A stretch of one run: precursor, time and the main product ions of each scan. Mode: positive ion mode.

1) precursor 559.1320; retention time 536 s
# mz,Abundance
223.0645,84
225.0611,89
226.0452,50
227.0403,41
268.9966,41
287.0079,64
299.0652,42
300.0646,45
301.0580,81
357.0674,87
373.1017,51
559.1303,999

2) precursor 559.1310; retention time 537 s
# mz,Abundance
149.0455,15
223.0633,87
224.0668,34
225.0548,85
226.0458,25
227.0398,26
285.0125,55
286.0127,29
287.0062,32
299.0603,37
300.0625,42
301.0593,58
302.0624,22
355.0745,31
356.0724,39
357.0733,96
358.0669,26
359.0639,14
373.1013,32
559.1313,999

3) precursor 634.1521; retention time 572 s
# mz,Abundance
149.0453,15
223.0642,46
224.0651,36
225.0600,76
226.0473,23
285.0143,40
286.0078,25
287.0070,50
299.0630,42
300.0612,39
301.0605,30
302.0605,26
355.0751,39
356.0712,52
357.0675,116
358.0713,89
359.0608,32
360.0262,22
361.0288,32
362.0266,22
372.1002,25
373.1023,18
374.1008,31
375.0907,23
634.1500,999

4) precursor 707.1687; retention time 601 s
# mz,Abundance
91.0609,11
167.0607,13
223.0641,57
224.0640,33
225.0645,24
227.0421,13
281.0500,14
282.0519,12
283.0543,10
285.0135,10
286.0137,12
287.0026,14
297.0851,12
299.0609,46
300.0594,24
301.0611,25
302.0639,13
342.0227,11
343.0182,14
355.0707,82
356.0688,76
357.0679,81
358.0703,31
359.0318,39
360.0284,31
361.0302,47
362.0287,12
363.0170,19
371.1025,23
372.1017,19
373.0983,23
429.0941,14
431.0843,24
447.1251,11
704.6156,13
707.1685,999

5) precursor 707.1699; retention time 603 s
# mz,Abundance
73.0486,10
91.0542,10
149.0445,10
167.0531,16
223.0653,75
224.0662,30
225.0599,49
226.0437,15
227.0410,12
239.0935,10
285.0111,41
286.0102,20
287.0078,25
297.0796,14
299.0634,70
300.0658,36
301.0630,41
302.0612,20
342.0222,14
343.0137,10
355.0684,89
356.0716,72
357.0708,110
358.0719,26
359.0329,27
360.0305,36
361.0275,70
362.0321,14
371.0921,15
372.1005,23
373.0818,15
374.1039,18
429.0877,13
430.0873,15
431.0878,41
707.1688,999

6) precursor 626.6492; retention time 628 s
# mz,Abundance
190.9007,32
394.9760,41
415.9667,35
416.9682,35
476.9949,50
477.9890,54
478.9939,32
540.0157,32
541.0096,150
542.0085,66
559.0186,47
623.0314,999
624.0344,655
624.3885,45
625.0317,78

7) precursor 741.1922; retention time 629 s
# mz,Abundance
91.0595,49
147.0699,74
149.0439,219
150.0483,41
167.0556,332
168.0574,71
221.0877,73
225.0435,242
226.0386,34
239.0941,381
240.0959,115
241.0891,32
281.0524,212
285.0083,59
299.0626,999
300.0618,264
301.0591,200
341.0172,55
342.0208,39
343.0121,34
344.9827,114
346.9709,48
355.0717,223
356.0688,90
359.0290,693
360.0288,206
361.0240,82
415.0409,257
416.0344,135
417.0362,77
429.0879,88
430.0918,68
475.0202,35
503.1077,88
504.1090,69
505.1102,39

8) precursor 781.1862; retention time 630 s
# mz,Abundance
149.0462,23
167.0554,31
223.0633,106
224.0645,21
225.0453,39
226.0437,17
281.0473,23
283.0507,24
284.8145,19
285.0096,76
286.0119,36
287.0102,37
297.0844,32
299.0627,153
300.0623,77
301.0601,76
302.0637,26
341.0187,22
355.0702,163
356.0717,130
357.0683,186
358.0718,69
359.0314,83
360.0287,64
361.0262,71
362.0261,26
371.1008,59
372.1037,45
373.0992,57
374.1007,23
429.0918,32
430.0926,38
431.0862,78
432.0830,17
447.1207,26
781.1874,999

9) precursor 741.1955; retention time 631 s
# mz,Abundance
73.0479,52
147.0647,80
149.0454,257
150.0465,45
165.0788,42
167.0561,458
168.0556,38
169.0511,41
221.0783,72
225.0421,229
239.0952,342
240.0939,66
281.0530,243
282.0536,53
285.0111,81
286.0107,36
299.0615,999
300.0630,304
301.0610,114
302.0591,42
341.0203,97
343.0015,55
344.9749,151
345.9787,92
355.0730,212
356.0706,39
357.0703,35
359.0295,573
360.0287,174
361.0285,155
415.0361,235
416.0370,84
417.0353,60
429.0882,96
503.1138,55
504.1006,35

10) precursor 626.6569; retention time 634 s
# mz,Abundance
190.9009,69
351.9631,32
393.9688,40
394.9764,35
415.9699,44
456.9937,42
477.0046,54
478.9905,51
541.0053,112
542.0104,63
558.0186,33
559.0226,77
560.0225,41
623.0312,999
624.0327,633
624.3720,33
625.0376,110

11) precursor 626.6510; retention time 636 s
# mz,Abundance
190.9012,66
208.9125,30
289.9440,35
476.9968,61
477.9879,47
478.9915,49
540.0040,31
541.0096,107
542.0148,68
559.0159,48
622.0257,50
623.0325,999
624.0312,619
625.0398,75

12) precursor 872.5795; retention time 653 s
# mz,Abundance
190.9033,68
371.1634,31
475.2923,48
649.4185,45
765.5023,50
824.5510,30
872.5767,999

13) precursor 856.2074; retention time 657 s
# mz,Abundance
149.0438,37
167.0567,42
190.9050,30
223.0630,148
224.0644,35
225.0444,62
226.0424,36
285.0099,73
286.0121,48
287.0086,41
297.0836,33
298.0912,42
299.0627,208
300.0646,124
301.0617,120
302.0615,52
355.0713,353
356.0704,352
357.0684,316
358.0682,161
359.0312,162
359.0634,49
360.0294,85
361.0292,134
362.0233,43
371.1023,96
372.1064,81
373.0976,141
374.0941,77
429.0921,74
430.0905,47
431.0881,108
432.0852,74
433.0921,35
447.1234,46
856.2073,999

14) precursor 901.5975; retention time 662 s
# mz,Abundance
190.9034,32
475.2894,42
649.4064,36
765.4926,29
899.1066,33
899.6253,45
901.5972,999

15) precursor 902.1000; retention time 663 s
# mz,Abundance
87.0464,35
190.9004,37
591.3727,33
649.4132,38
650.4138,38
878.6072,33
902.0975,999

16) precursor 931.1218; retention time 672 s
# mz,Abundance
157.1237,30
417.2411,40
425.2226,45
475.2887,38
477.2972,29
591.3715,65
649.4224,52
707.4566,58
765.5016,57
766.4893,32
823.5392,31
928.6400,39
931.1180,999

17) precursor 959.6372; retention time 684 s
# mz,Abundance
157.1242,29
175.1329,29
200.1203,34
307.2648,27
417.2440,52
533.3290,40
649.4064,38
765.4974,35
955.6304,53
956.6498,72
959.6383,999

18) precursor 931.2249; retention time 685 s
# mz,Abundance
223.0608,35
297.0837,34
299.0661,79
300.0686,36
301.0560,60
302.0526,38
355.0721,108
356.0699,99
357.0679,187
358.0710,66
359.0236,47
359.0669,50
360.0276,48
361.0269,68
362.0253,42
371.0985,38
372.0966,38
373.1003,75
374.0965,44
429.0833,33
430.0857,39
431.0886,35
447.1264,44
929.2233,999
931.2260,667

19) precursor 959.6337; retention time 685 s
# mz,Abundance
99.0823,25
200.1317,24
417.2484,28
533.3268,24
591.3701,40
649.4173,37
707.4579,40
765.4987,66
766.4957,25
823.5358,26
939.6436,29
940.6318,34
955.6446,48
956.6403,38
957.1584,47
957.6452,36
959.6390,999

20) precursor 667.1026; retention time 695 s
# mz,Abundance
385.2332,41
423.2703,42
425.2170,53
481.3123,47
649.4051,47
651.4306,59
651.7662,61
652.1068,45
667.1047,999

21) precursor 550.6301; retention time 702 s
# mz,Abundance
550.6295,999

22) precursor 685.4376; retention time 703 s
# mz,Abundance
683.4839,33
685.4368,999

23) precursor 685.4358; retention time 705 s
# mz,Abundance
685.2125,9
685.3026,15
685.4369,999

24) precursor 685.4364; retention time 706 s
# mz,Abundance
685.4361,999

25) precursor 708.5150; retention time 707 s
# mz,Abundance
439.2089,119
440.2062,42
495.2665,752
496.2713,179
497.2663,41
551.3303,888
552.3322,403
553.3481,65
607.3913,999
608.3953,456
609.3953,101
663.4554,827
664.4587,410
665.4556,89
686.4419,57
705.4988,58
705.5672,38
705.7771,37
705.8112,36

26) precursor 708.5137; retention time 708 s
# mz,Abundance
134.9986,56
439.1989,97
495.2669,760
496.2715,162
497.2699,86
551.3307,848
552.3354,365
553.3287,62
607.3895,999
608.3925,370
609.3941,118
663.4564,632
664.4608,407
665.4725,59
686.4555,78
687.4658,54
705.4733,82
705.5235,60
705.8067,54
706.1251,69

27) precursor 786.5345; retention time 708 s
# mz,Abundance
105.0702,129
122.0956,58
123.0930,62
124.0872,999
125.0873,189
128.1067,95
175.0384,40
187.0353,298
495.2549,77
551.3300,103
552.3401,69
607.3972,84
608.4019,66
623.5338,57
663.4559,54

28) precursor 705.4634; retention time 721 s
# mz,Abundance
394.7477,57
423.2705,77
452.2851,84
481.3056,75
533.3239,58
591.3717,58
607.3907,92
671.3882,75
690.4637,88
690.7966,173
705.4653,999

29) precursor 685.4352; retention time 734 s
# mz,Abundance
685.3629,59
685.4365,999

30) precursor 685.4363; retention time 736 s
# mz,Abundance
425.2217,38
685.4368,999

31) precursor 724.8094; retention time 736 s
# mz,Abundance
394.2400,69
425.2209,59
452.2921,68
452.7873,59
510.3211,101
533.3228,64
685.4370,999
686.4421,448
687.4470,112
709.4820,133
709.8124,62
724.8117,856

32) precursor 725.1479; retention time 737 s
# mz,Abundance
425.2157,47
452.2890,57
510.3203,55
568.3743,46
685.4353,812
686.4370,346
687.4420,58
709.4732,79
709.8248,56
710.1381,79
725.1467,999

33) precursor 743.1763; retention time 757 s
# mz,Abundance
425.2177,999
728.8299,546
729.4930,647
739.6088,575

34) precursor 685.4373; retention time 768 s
# mz,Abundance
425.2159,40
685.4351,999

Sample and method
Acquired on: maXis
Method: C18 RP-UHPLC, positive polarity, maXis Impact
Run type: blank
Dataset: GFOP - Food - Plate18 fermentedLQ
MassIVE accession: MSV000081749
